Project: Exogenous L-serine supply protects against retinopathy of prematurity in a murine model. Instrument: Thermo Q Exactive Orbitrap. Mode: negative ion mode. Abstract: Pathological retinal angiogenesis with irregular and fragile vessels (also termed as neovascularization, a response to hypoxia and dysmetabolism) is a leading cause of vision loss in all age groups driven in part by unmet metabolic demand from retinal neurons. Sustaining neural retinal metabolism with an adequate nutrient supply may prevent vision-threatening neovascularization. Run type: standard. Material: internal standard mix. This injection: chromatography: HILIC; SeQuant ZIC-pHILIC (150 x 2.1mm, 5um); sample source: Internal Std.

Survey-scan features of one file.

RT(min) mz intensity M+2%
4.45 157.3122 1.2e4 -
4.45 293.1257 1.2e4 -
4.45 256.1192 1.2e4 -
4.45 684.2011 1.2e4 -
4.45 187.2147 9.9e3 -
4.45 273.1095 9.4e3 -
4.45 906.1091 9.3e3 -
4.45 157.0585 9.1e3 -
4.47 101.0595 3.3e4 -
4.47 179.0924 2.9e4 -
4.47 132.0188 2.7e4 -
4.47 78.3837 2.0e4 -
4.47 123.0379 1.9e4 -
4.47 84.7017 1.8e4 -
4.47 143.0811 1.4e4 -
4.47 284.1254 1.4e4 -
4.47 629.2455 1.2e4 -
4.47 158.0582 1.1e4 -
4.47 143.0474 9.2e3 -
4.47 163.1113 9.1e3 -
4.47 69.8906 8.5e3 -
4.47 226.5297 7.8e3 -
4.47 131.0620 7.7e3 -
4.49 168.0763 2.0e4 -
4.49 93.0275 1.9e4 -
4.49 121.0029 1.4e4 -
4.49 258.1097 1.4e4 -
4.52 172.0501 3.0e4 -
4.52 310.9008 1.8e4 -
4.52 134.9716 1.7e4 -
4.52 100.6798 1.2e4 -
4.52 157.3123 1.1e4 -
4.52 192.0512 1.1e4 -
4.52 84.5359 7.1e3 -
4.54 156.0300 1.2e4 -
4.54 139.0692 1.2e4 -
4.54 197.9924 8.7e3 -
4.56 111.0379 1.5e4 -
4.56 88.4880 1.3e4 -
4.56 280.1305 1.1e4 -
4.58 83.0101 1.8e4 -
4.58 153.0654 1.6e4 -
4.58 323.1674 1.1e4 -
4.58 118.9921 8.4e3 -
4.60 83.0374 1.4e4 -
4.63 130.9297 2.0e4 -
4.63 125.0535 1.4e4 -
4.63 277.0005 1.4e4 -
4.63 211.0804 1.3e4 -
4.63 100.9843 1.2e4 -
4.63 217.8345 1.2e4 -
4.63 279.6656 1.1e4 -
4.63 166.0970 1.1e4 -
4.63 227.0926 9.8e3 -
4.63 276.0992 9.6e3 -
4.63 260.1141 8.6e3 -
4.65 327.1895 1.4e4 -
4.65 308.1255 8.9e3 -
4.71 265.1196 1.2e4 -
4.71 127.8958 1.2e4 -
4.71 279.1100 1.2e4 -
4.71 150.0488 1.1e4 -
4.74 235.9522 1.7e4 -
4.74 299.1477 1.5e4 -
4.74 221.0294 1.3e4 -
4.74 128.9402 1.2e4 -
4.74 574.9123 1.2e4 -
4.74 117.9272 1.2e4 -
4.74 91.0122 1.2e4 -
4.74 186.0851 1.2e4 -
4.74 283.1301 1.2e4 -
4.74 132.0306 1.1e4 -
4.74 198.0406 1.1e4 -
4.74 247.0936 1.0e4 -
4.74 827.8776 1.0e4 -
4.74 684.1987 1.0e4 -
4.74 224.0677 8.4e3 -
4.76 158.0582 1.3e4 -
4.76 255.1581 6.9e3 -
4.78 94.9626 2.4e4 -
4.78 214.8313 1.9e4 -
4.78 78.3850 1.5e4 -
4.78 82.0478 1.3e4 -
4.78 109.0187 1.2e4 -
4.78 102.0084 9.6e3 -
4.78 146.0474 8.8e3 -
4.80 273.1095 1.1e4 -
4.82 85.0030 1.3e4 -
4.82 185.0647 1.0e4 -
4.84 83.0377 1.5e4 -
4.84 108.0463 1.4e4 -
4.84 242.0784 1.2e4 -
4.84 279.6664 1.1e4 -
4.84 906.1103 1.0e4 -
4.84 276.0992 8.6e3 -
4.84 219.0987 8.0e3 -
4.87 112.9842 1.2e4 -
4.87 184.0694 1.1e4 -
4.87 226.5292 7.8e3 -
4.89 183.0298 1.6e4 -
4.89 136.9899 1.5e4 -
4.89 209.0568 1.3e4 -
4.89 238.1086 1.2e4 -
4.89 139.0691 1.0e4 -
4.89 156.0300 8.1e3 -
4.89 69.8907 7.9e3 -
4.89 401.0766 7.5e3 -
4.91 83.0431 1.1e4 -
4.91 119.0392 6.9e3 -
4.93 173.0566 1.2e4 -
4.93 129.0317 9.4e3 -
4.95 327.1894 1.2e4 -
4.95 163.1113 1.2e4 -
4.98 143.0810 1.4e4 -
5.00 134.0457 2.3e4 -
5.00 85.0394 2.0e4 -
5.00 69.9165 1.3e4 -
5.00 341.2050 8.8e3 -
5.00 277.0006 8.1e3 -
5.02 234.9202 1.1e4 -
5.02 115.9382 1.1e4 -
5.02 100.6797 1.0e4 -
5.02 166.0971 8.1e3 -
5.04 94.9963 2.3e4 -
5.08 74.0235 1.2e4 -
5.08 233.9833 8.5e3 -
5.11 94.9624 2.3e4 -
5.11 137.0261 1.3e4 -
5.11 203.8330 1.2e4 -
5.11 208.9332 1.1e4 -
5.11 271.0937 1.0e4 -
5.13 215.8363 3.6e4 -
5.13 97.0031 1.9e4 -
5.13 84.7029 1.9e4 -
5.13 233.9229 1.8e4 -
5.13 221.9166 1.6e4 -
5.13 107.0600 1.5e4 -
5.13 102.0084 1.4e4 -
5.13 83.0101 1.4e4 -
5.13 103.0387 1.3e4 -
5.13 323.1676 1.3e4 -
5.13 195.0873 1.3e4 -
5.13 153.0767 1.3e4 -
5.13 574.9223 1.1e4 -
5.13 196.9707 1.0e4 -
5.13 263.1039 9.9e3 -
5.13 204.0513 9.2e3 -
5.13 192.0512 8.8e3 -
5.15 485.1325 3.0e4 -
5.15 310.9009 2.9e4 -
5.15 128.0338 1.4e4 -
5.15 205.8310 1.3e4 -
5.15 221.0293 1.3e4 -
5.15 462.3030 1.2e4 -
5.15 134.0422 1.2e4 -
5.15 183.0101 1.2e4 -
5.15 88.4880 1.2e4 -
5.15 210.9123 1.1e4 -
5.15 471.1168 1.1e4 -
5.15 125.0535 1.1e4 -
5.17 126.0658 1.5e4 -
5.17 178.0971 1.2e4 -
5.17 280.1304 1.1e4 -
5.17 217.0910 1.1e4 -
5.17 120.0315 9.5e3 -
5.20 204.9333 9.1e3 -
5.20 202.0801 6.9e3 -
5.22 214.8314 1.3e4 -
5.22 217.1081 1.3e4 -
5.22 294.1097 1.1e4 -
5.22 143.0473 9.9e3 -
5.22 115.5766 9.5e3 -
5.22 91.0447 7.7e3 -
5.24 513.1635 2.1e4 -
5.24 103.0288 1.4e4 -
5.24 201.0960 1.3e4 -
5.24 296.1252 1.3e4 -
5.24 235.0724 1.2e4 -
5.24 273.1093 1.1e4 -
5.24 401.0763 1.1e4 -
5.24 280.0940 9.8e3 -
5.24 256.1190 9.7e3 -
5.24 91.0127 9.2e3 -
5.24 186.0849 8.4e3 -
5.26 178.9823 1.4e4 -
5.26 134.8634 1.4e4 -
5.26 127.8959 1.2e4 -
5.26 176.9278 1.1e4 -
5.26 146.0475 1.1e4 -
5.26 462.3060 1.0e4 -
5.26 109.0030 9.8e3 -
5.29 279.1100 1.2e4 -
5.29 239.0673 1.1e4 -
5.29 258.0985 1.1e4 -
5.29 129.0542 1.0e4 -
5.29 130.0271 9.8e3 -
5.29 242.1147 8.8e3 -
5.31 72.9918 1.4e4 -
5.31 232.1191 1.4e4 -
5.31 226.0914 1.3e4 -
